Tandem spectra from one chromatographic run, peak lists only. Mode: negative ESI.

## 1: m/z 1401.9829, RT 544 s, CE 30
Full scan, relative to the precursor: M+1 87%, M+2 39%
strong (>30%): 152.995 255.232 281.250 304.250
medium (5-30%): 78.958 278.769 279.235 310.949 694.459

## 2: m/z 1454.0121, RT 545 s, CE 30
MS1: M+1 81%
strong (>30%): 78.958 152.995 279.233 281.248
medium (5-30%): 79.113 126.878 191.818 304.258 307.267 697.485 712.268

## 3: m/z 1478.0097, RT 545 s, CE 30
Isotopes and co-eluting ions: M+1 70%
strong (>30%): 78.958 152.995 279.233 281.249 304.231
medium (5-30%): 80.100 307.727 313.276 329.228 711.316 1478.005

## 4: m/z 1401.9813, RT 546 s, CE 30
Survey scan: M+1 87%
strong (>30%): 78.958 152.995 255.234 304.239
medium (5-30%): 79.089 87.909 136.042 179.792 279.234 281.250 711.954 1401.966

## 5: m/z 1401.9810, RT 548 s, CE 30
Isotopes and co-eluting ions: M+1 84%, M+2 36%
strong (>30%): 78.958 152.994 255.233 304.255
medium (5-30%): 188.807 189.901 279.231 281.248 1401.963

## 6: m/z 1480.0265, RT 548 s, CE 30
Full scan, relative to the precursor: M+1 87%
strong (>30%): 78.958 152.995 279.233 281.248 307.265
medium (5-30%): 304.229 304.269 309.280 415.225 417.244 565.193 697.474 712.489 725.514 989.726 1480.020
weak (<5%): 399.481

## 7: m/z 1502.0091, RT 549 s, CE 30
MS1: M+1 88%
strong (>30%): 279.234 281.249 304.262 711.348
medium (5-30%): 94.645 129.970 130.070 152.995 212.986 215.752 255.315 279.752 307.262 329.497 427.216 483.886 485.385

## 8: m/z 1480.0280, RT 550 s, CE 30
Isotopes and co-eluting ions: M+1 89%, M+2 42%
strong (>30%): 78.958 152.995 279.233 281.249
medium (5-30%): 96.968 255.233 304.228 304.265 307.265 309.281 415.230 697.479 725.513 1480.013
weak (<5%): 417.244

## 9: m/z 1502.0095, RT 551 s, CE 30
strong (>30%): 152.994 279.232 281.247 304.227
medium (5-30%): 78.958 195.282 307.265 309.281 549.320 712.541 1054.094 1501.987

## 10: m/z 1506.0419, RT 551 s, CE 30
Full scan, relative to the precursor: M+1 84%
strong (>30%): 78.958 152.995 279.234 304.230 307.265
medium (5-30%): 90.039 131.362 201.814 281.247 304.268 371.315 711.385 1069.958

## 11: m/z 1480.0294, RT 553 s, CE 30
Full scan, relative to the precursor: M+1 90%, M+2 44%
strong (>30%): 78.958 152.995 279.233 281.248
medium (5-30%): 77.022 255.233 304.244 307.265 309.281 415.227 582.732 723.493 725.515 812.477

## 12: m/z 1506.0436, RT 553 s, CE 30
strong (>30%): 78.958 152.995 279.233 281.250 307.264
medium (5-30%): 73.812 114.150 132.246 149.511 183.656 217.610 246.728 304.258 309.281 415.224 704.289 712.865 725.502 954.934

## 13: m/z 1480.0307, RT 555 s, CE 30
strong (>30%): 78.958 152.995 279.232 281.249 304.231
medium (5-30%): 198.192 229.087 262.206 304.272 307.263 523.384 637.584 711.324

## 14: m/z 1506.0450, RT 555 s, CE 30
strong (>30%): 152.995 279.233
medium (5-30%): 76.622 78.958 79.051 93.769 117.598 122.107 138.346 181.203 214.893 225.046 281.250 304.228 304.269 307.265 309.281 487.499 523.487 826.616 1180.741 1185.301 1194.399

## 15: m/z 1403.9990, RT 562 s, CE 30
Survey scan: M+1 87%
strong (>30%): 78.958 152.995 255.234 281.248 304.249 673.480
medium (5-30%): 72.963 190.897 391.227 711.953 1261.659 1403.992

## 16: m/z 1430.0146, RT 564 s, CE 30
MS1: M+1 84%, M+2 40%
strong (>30%): 152.995 255.234 281.248 304.235
medium (5-30%): 78.958 391.224 487.110 673.482 699.491 1270.609

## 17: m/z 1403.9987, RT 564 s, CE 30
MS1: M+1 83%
strong (>30%): 152.995 255.233 281.248 673.476
medium (5-30%): 78.958 86.091 104.033 104.886 114.001 241.022 304.255 391.224 711.382

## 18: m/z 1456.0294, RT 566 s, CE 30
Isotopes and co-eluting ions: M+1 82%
strong (>30%): 78.958 152.995 255.233 281.249 304.232
medium (5-30%): 122.888 326.935 412.181 459.301 712.256 1456.017

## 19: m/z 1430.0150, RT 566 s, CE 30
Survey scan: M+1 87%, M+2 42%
strong (>30%): 78.958 152.995 255.233 281.249
medium (5-30%): 106.066 258.940 304.231 307.263 323.253 354.966 391.219 422.246 699.504

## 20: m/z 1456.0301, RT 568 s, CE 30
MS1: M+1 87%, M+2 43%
strong (>30%): 78.958 152.995 255.234 281.248 304.243
medium (5-30%): 283.266 307.264 417.243 425.496 445.030 527.561 699.492 712.348 712.490 1456.023

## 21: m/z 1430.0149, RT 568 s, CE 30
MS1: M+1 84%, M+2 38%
strong (>30%): 152.995 255.231 281.248 304.237
medium (5-30%): 78.958 283.264 307.263 417.238 509.622 699.500 712.240

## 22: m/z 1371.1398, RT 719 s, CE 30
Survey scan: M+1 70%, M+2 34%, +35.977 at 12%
strong (>30%): 304.239 1239.032
medium (5-30%): 295.964 299.100 711.509 865.662 922.906 926.391

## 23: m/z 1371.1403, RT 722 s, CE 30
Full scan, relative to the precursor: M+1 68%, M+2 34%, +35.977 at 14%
strong (>30%): 304.258 1239.033
medium (5-30%): 70.971 237.001 329.746 394.792 485.383 984.725

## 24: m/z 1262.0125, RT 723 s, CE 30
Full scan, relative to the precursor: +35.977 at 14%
strong (>30%): 218.058 233.081 248.105 304.252 1262.000
medium (5-30%): 92.074 115.123 559.036 579.408 621.673 711.434 893.667

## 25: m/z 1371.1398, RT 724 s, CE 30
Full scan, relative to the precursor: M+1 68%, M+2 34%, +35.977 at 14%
strong (>30%): 304.235 1239.035
medium (5-30%): 131.089 207.187 281.087 282.314 304.269 586.916 755.597

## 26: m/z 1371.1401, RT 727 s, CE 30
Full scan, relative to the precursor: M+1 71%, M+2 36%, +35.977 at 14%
strong (>30%): 304.243 1239.053
medium (5-30%): 82.981 97.124 127.938 131.089 144.961 244.180 393.064 501.086 878.743 901.246 1238.022

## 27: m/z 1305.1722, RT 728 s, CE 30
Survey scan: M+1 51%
strong (>30%): 304.222 304.259 710.101 711.730
medium (5-30%): 266.226

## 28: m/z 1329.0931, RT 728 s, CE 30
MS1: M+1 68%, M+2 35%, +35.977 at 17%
strong (>30%): 304.258 1239.030
medium (5-30%): 212.014 555.028 711.485

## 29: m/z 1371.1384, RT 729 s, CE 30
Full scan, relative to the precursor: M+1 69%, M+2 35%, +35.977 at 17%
strong (>30%): 304.236 1239.038
medium (5-30%): 131.089 323.310 711.654 984.745

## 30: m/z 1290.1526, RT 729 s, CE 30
strong (>30%): 304.221 304.259
medium (5-30%): 88.947 118.910 126.936 629.011 749.499

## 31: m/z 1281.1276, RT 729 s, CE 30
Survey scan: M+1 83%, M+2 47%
strong (>30%): 304.253 711.396
medium (5-30%): 89.939 185.192 375.234 594.749 711.521 716.900 841.807

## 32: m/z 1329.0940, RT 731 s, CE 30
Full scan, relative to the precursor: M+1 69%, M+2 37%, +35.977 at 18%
strong (>30%): 304.241 1239.036
medium (5-30%): 409.215 469.315 644.820 984.732 1216.914

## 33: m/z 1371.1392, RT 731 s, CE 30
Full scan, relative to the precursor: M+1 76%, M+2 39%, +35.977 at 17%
strong (>30%): 131.088 304.249 1239.050
medium (5-30%): 592.874 674.933 711.945 984.737 1016.910

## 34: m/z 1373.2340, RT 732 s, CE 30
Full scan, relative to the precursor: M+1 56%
strong (>30%): 304.242 1241.032
medium (5-30%): 118.974 689.414 1066.403

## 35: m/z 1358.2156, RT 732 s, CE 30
strong (>30%): 90.911 245.872 304.224 304.265 711.411 711.542

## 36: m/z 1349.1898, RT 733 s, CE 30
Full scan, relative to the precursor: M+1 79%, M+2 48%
strong (>30%): 304.253
medium (5-30%): 130.921 147.809 357.238 423.470 654.872 664.717 873.168

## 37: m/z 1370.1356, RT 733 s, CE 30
strong (>30%): 131.088 304.253 984.741 1239.047
medium (5-30%): 116.101 161.820 348.031 640.279 711.968

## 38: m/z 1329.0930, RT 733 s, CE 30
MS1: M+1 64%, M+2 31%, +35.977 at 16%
strong (>30%): 304.238 1239.019
medium (5-30%): 324.799 547.528 897.554 1140.698 1264.459

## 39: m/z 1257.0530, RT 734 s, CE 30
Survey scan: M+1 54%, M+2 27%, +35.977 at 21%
strong (>30%): 1239.052
medium (5-30%): 142.933 146.074 151.056 161.016 275.085 304.260 711.480 984.737

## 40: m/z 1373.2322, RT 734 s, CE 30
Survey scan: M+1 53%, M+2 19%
strong (>30%): 304.258 1241.043
medium (5-30%): 74.898 113.140 351.939 463.000 537.939 546.044

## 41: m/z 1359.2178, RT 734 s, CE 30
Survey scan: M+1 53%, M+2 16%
strong (>30%): 207.877 217.155 226.958 267.977 304.228 313.811 390.966 708.946 711.521 850.322 1072.557 1102.310

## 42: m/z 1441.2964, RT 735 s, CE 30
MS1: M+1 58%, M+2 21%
strong (>30%): 304.257
medium (5-30%): 153.845 350.196 455.463 580.815 978.101

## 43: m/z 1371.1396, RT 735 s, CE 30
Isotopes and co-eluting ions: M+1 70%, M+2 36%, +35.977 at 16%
strong (>30%): 304.257 1239.040
medium (5-30%): 75.932 105.952 109.109 131.089 165.189 621.663 711.938 744.589 983.739 984.743 1179.444 1199.521 1238.044

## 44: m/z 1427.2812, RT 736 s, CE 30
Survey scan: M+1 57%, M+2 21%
strong (>30%): 304.246
medium (5-30%): 74.079 337.300 463.287 650.665 712.150 712.286 771.068 1107.887 1389.081

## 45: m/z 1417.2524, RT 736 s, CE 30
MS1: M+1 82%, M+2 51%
strong (>30%): 304.244 711.499
medium (5-30%): 235.069 834.142

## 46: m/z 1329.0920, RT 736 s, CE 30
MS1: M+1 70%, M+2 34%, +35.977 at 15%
strong (>30%): 304.256 1239.032
medium (5-30%): 116.935 294.146 832.668 984.741 989.603

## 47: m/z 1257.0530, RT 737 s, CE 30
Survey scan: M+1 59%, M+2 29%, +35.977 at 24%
strong (>30%): 304.234 1239.047
medium (5-30%): 268.842 304.271 711.296 984.735 1168.882

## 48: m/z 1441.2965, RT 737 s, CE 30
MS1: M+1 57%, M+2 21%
strong (>30%): 142.142 258.919 304.235 304.269 440.798 711.451
medium (5-30%): 157.052 467.782 640.135

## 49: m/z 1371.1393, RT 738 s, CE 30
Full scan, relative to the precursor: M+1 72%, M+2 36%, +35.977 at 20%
strong (>30%): 304.241 1239.054
medium (5-30%): 95.958 118.043 131.089 147.025 691.790 984.750 1238.011

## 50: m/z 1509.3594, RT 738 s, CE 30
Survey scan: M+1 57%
strong (>30%): 304.245
medium (5-30%): 70.614 76.638 231.346 280.983 395.121 711.715

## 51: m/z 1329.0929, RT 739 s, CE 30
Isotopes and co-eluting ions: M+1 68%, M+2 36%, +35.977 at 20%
strong (>30%): 304.253 1239.038
medium (5-30%): 89.042 711.422 984.765

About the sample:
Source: Homo sapiens
MS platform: Thermo Q Exactive HF hybrid Orbitrap
Treatment: fatty acid supplementation
Genotype: wild type
Time: 12 days
Mass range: highmz
Method: reversed phase C18, negative mode
Material: iPSC-derived cardiomyocytes
Dataset: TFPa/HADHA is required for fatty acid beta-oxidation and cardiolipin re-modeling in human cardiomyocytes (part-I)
